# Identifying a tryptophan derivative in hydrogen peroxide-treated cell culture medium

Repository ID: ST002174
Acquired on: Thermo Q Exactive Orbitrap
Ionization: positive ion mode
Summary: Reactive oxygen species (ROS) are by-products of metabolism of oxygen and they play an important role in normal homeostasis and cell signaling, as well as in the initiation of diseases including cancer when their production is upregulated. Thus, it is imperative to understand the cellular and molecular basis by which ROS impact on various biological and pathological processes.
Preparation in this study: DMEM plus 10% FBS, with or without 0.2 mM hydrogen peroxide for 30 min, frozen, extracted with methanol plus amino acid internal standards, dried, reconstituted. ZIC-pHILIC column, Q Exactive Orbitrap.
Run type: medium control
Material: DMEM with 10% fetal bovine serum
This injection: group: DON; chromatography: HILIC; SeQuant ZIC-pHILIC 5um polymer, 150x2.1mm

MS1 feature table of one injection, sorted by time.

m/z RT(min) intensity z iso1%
245.1123 6.92 4.8e4 - -
129.0243 6.92 4.7e4 - -
166.1154 6.92 4.5e4 - -
212.2619 6.92 4.4e4 - -
294.2466 6.92 4.3e4 - -
505.2407 6.92 4.2e4 - -
211.9255 6.92 4.1e4 - -
449.2198 6.92 4.1e4 - -
166.9709 6.92 4.0e4 - -
158.0809 6.92 3.9e4 - -
129.1315 6.94 1.9e5 - -
167.1288 6.94 1.1e5 - -
254.0898 6.94 7.8e4 - -
213.0936 6.94 7.2e4 - -
164.9809 6.94 3.8e4 - -
168.0442 6.94 3.6e4 - -
208.1172 6.96 1.4e5 - -
211.0527 6.96 3.8e4 - -
300.6442 6.96 3.6e4 - -
282.2165 6.98 6.3e4 - -
204.0989 6.98 4.2e4 - -
246.1439 7.00 4.6e4 - -
68.0501 7.00 4.0e4 - -
194.1533 7.00 3.7e4 - -
137.0457 7.02 9.3e4 - -
148.0601 7.02 8.4e4 - -
347.1337 7.04 6.7e4 - -
218.0709 7.04 4.4e4 - -
120.0659 7.04 4.3e4 - -
153.0705 7.04 4.3e4 - -
214.0636 7.07 2.8e5 - -
112.0508 7.07 2.0e5 - -
97.9917 7.07 1.2e5 - -
221.0745 7.07 5.4e4 - -
228.0969 7.07 5.3e4 - -
128.9536 7.09 1.4e5 - -
164.0374 7.09 6.8e4 - -
400.8860 7.09 4.0e4 - -
123.0404 7.11 2.3e5 1 11
95.0608 7.14 3.6e5 - -
